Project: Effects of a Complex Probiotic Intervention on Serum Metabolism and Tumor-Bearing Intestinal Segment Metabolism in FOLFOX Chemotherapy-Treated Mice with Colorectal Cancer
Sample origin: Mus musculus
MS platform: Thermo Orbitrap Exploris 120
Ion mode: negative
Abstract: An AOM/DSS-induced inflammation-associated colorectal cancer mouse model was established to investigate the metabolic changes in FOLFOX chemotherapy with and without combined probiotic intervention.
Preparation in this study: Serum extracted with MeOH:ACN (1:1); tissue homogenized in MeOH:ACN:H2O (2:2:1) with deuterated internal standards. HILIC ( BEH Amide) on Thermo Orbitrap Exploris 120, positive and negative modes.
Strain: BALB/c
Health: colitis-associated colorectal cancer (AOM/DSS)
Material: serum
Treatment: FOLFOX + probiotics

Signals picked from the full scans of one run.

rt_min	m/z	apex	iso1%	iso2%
3.01	269.088	8.9e5	-	-
3.01	113.024	7.5e5	-	-
3.01	260.077	5.6e5	9	-
3.01	217.022	4.6e5	-	-
3.01	87.008	3.3e5	-	-
3.01	566.233	3.0e5	-	-
3.01	223.081	3.0e5	-	-
3.01	217.011	2.8e5	-	-
3.01	129.019	2.3e5	-	-
3.01	146.082	2.1e5	-	-
3.01	626.254	2.0e5	-	-
3.01	254.105	2.0e5	-	-
3.01	370.170	1.9e5	-	-
3.01	262.092	1.9e5	-	-
3.01	177.040	1.8e5	-	-
3.01	200.032	1.4e5	-	-
3.01	99.008	1.4e5	-	-
3.01	140.035	1.3e5	-	-
3.01	244.082	1.3e5	-	-
3.01	135.029	1.2e5	-	-
3.01	173.056	1.0e5	-	-
3.01	137.024	8.4e4	-	-
3.01	156.052	8.4e4	-	-
3.01	236.095	8.0e4	-	-
3.01	207.050	7.3e4	-	-
3.01	159.029	7.1e4	-	-
3.01	266.123	6.8e4	-	-
3.01	134.047	6.4e4	-	-
3.01	111.031	5.9e4	-	-
3.01	122.024	5.7e4	-	-
3.01	145.098	5.4e4	-	-
3.01	563.944	4.0e4	-	-
3.03	119.016	5.0e5	-	-
3.03	313.113	3.5e5	-	-
3.03	246.020	2.9e5	-	-
3.03	71.014	2.7e5	-	-
3.03	648.849	2.6e5	28	63
3.03	412.955	2.4e5	-	-
3.03	198.074	2.3e5	-	-
3.03	228.063	2.2e5	-	-
3.03	314.979	2.1e5	-	-
3.03	360.105	1.9e5	-	-
3.03	172.985	1.7e5	-	-
3.03	265.074	1.7e5	-	-
3.03	690.807	1.5e5	-	-
3.03	188.999	1.5e5	-	-
3.03	75.008	1.5e5	-	-
3.03	181.071	1.3e5	-	-
3.03	886.735	1.2e5	-	-
3.03	377.209	1.2e5	-	-
3.03	85.029	1.2e5	-	-
3.03	171.027	1.2e5	-	-
3.03	299.001	1.0e5	-	-
3.03	235.120	1.0e5	-	-
3.03	552.872	9.7e4	-	-
3.03	218.021	9.4e4	-	-
3.03	262.048	9.3e4	-	-
3.03	238.092	9.1e4	-	-
3.03	221.983	9.0e4	-	-
3.03	396.979	8.9e4	-	-
3.03	412.906	8.0e4	-	-
3.03	337.053	7.7e4	-	-
3.03	171.006	6.7e4	-	-
3.03	885.750	6.5e4	-	-
3.03	196.994	6.5e4	-	-
3.03	670.835	6.5e4	-	-
3.03	805.749	6.4e4	80	-
3.03	294.178	6.2e4	-	-
3.03	132.946	6.0e4	-	-
3.03	144.066	5.4e4	-	-
3.03	465.968	5.3e4	-	-
3.03	86.024	5.1e4	-	-
3.03	512.931	4.8e4	-	-
3.03	468.922	4.7e4	-	-
3.03	191.055	4.7e4	-	-
3.03	301.216	4.6e4	-	-
3.04	408.910	1.9e6	10	31
3.04	187.001	1.7e6	-	-
3.04	646.873	1.6e6	16	-
3.04	506.887	1.4e6	13	40
3.04	686.808	1.3e6	18	50
3.04	310.933	1.2e6	7	21
3.04	588.832	9.5e5	13	44
3.04	392.879	9.2e5	9	27
3.04	784.785	7.7e5	21	57
3.04	410.001	7.0e5	-	-
3.04	490.855	6.5e5	10	31
3.04	294.902	6.4e5	-	-
3.04	142.975	6.2e5	-	-
3.04	507.979	6.0e5	-	-
3.04	604.863	5.2e5	-	-
3.04	114.980	5.1e5	-	-
3.04	744.850	5.1e5	19	-
3.04	159.965	4.5e5	-	-
3.04	434.946	4.3e5	-	-
3.04	407.985	4.1e5	-	-
3.04	336.970	3.6e5	-	-
3.04	158.969	3.3e5	-	-
3.04	882.762	3.3e5	30	71
3.04	249.025	2.7e5	-	-
3.04	532.923	2.7e5	-	-
3.04	242.043	2.7e5	-	-
3.04	179.037	2.7e5	-	-
3.04	454.917	2.5e5	-	-
3.04	436.905	2.2e5	-	-
3.04	353.208	2.2e5	-	-
3.04	606.861	2.2e5	-	-
3.04	312.024	2.1e5	-	-
3.04	510.932	2.0e5	-	-
3.04	238.993	1.9e5	-	-
3.04	982.728	1.9e5	-	-
3.04	137.996	1.9e5	-	-
3.04	411.999	1.8e5	-	-
3.04	391.151	1.7e5	-	-
3.04	550.875	1.7e5	-	-
3.04	212.956	1.7e5	-	-
3.04	980.739	1.6e5	-	-
3.04	742.775	1.6e5	-	-
3.04	128.071	1.5e5	-	-
3.04	338.928	1.5e5	-	-
3.04	382.954	1.5e5	-	-
3.04	452.900	1.4e5	-	-
3.04	296.900	1.4e5	-	-
3.04	356.939	1.2e5	-	-
3.04	381.240	1.2e5	-	-
3.04	379.225	1.0e5	-	-
3.04	453.895	9.7e4	-	-
3.04	984.711	9.4e4	-	-
3.04	856.725	9.0e4	-	-
3.04	756.759	8.8e4	69	-
3.04	196.059	8.8e4	-	-
3.04	436.944	8.6e4	-	-
3.04	97.977	8.5e4	-	-
3.04	707.773	8.4e4	-	-
3.04	608.909	8.3e4	-	-
3.04	510.883	8.2e4	-	-
3.04	840.752	8.2e4	-	-
3.04	121.029	8.1e4	-	-
3.04	824.722	8.0e4	-	-
3.04	494.955	8.0e4	-	-
3.04	736.792	7.3e4	-	-
3.04	201.016	7.2e4	-	-
3.04	160.992	7.1e4	-	-
3.04	904.722	6.6e4	-	-
3.04	905.714	6.6e4	-	-
3.04	768.811	6.6e4	-	-
3.04	842.751	6.3e4	-	-
3.04	855.732	6.1e4	-	-
3.04	592.830	5.8e4	-	-
3.04	826.715	5.4e4	-	-
3.04	922.698	5.0e4	-	-
3.04	741.851	4.8e4	-	-
3.04	103.956	4.5e4	-	-
3.04	509.861	4.3e4	-	-
3.04	125.035	4.0e4	-	-
3.04	672.834	3.7e4	-	-
3.04	165.040	3.2e4	-	-
3.05	226.082	7.4e5	10	-
3.05	221.030	5.4e5	-	-
3.05	714.894	3.4e5	-	-
3.05	684.884	3.0e5	73	-
3.05	215.007	1.9e5	-	-
3.05	381.083	1.7e5	-	-
3.05	294.119	1.7e5	-	-
3.05	644.798	1.4e5	-	-
3.05	352.212	1.4e5	-	-
3.05	267.074	1.4e5	-	-
3.05	221.154	1.3e5	-	-
3.05	147.946	1.1e5	-	-
3.05	235.083	1.0e5	-	-
3.05	788.762	9.4e4	-	-
3.05	147.029	9.3e4	-	-
3.05	197.092	8.3e4	-	-
3.05	154.061	8.0e4	-	-
3.05	726.744	7.9e4	-	-
3.05	223.027	7.4e4	-	-
3.05	268.129	7.0e4	-	-
3.05	924.689	5.7e4	-	-
3.05	689.783	5.7e4	-	-
3.05	149.944	4.8e4	-	-
3.05	188.082	4.8e4	-	-
3.05	189.066	4.6e4	-	-
3.05	414.954	4.5e4	-	-
3.05	202.938	4.2e4	-	-
3.05	728.739	4.1e4	-	-
3.06	381.044	3.4e5	-	-
3.06	546.822	9.3e4	-	-
3.06	237.924	4.1e4	-	-
3.06	380.256	3.2e4	-	-
3.07	119.035	1.1e6	-	-
3.07	363.073	4.2e5	9	-
3.07	219.986	2.2e5	-	-
3.07	350.868	1.7e5	-	-
3.07	154.036	1.6e5	-	-
3.07	252.892	7.4e4	-	-
3.07	199.969	6.3e4	-	-
3.07	450.843	4.7e4	-	-
3.07	151.026	4.1e4	-	-
3.07	115.003	4.0e4	-	-
3.07	133.014	4.0e4	-	-
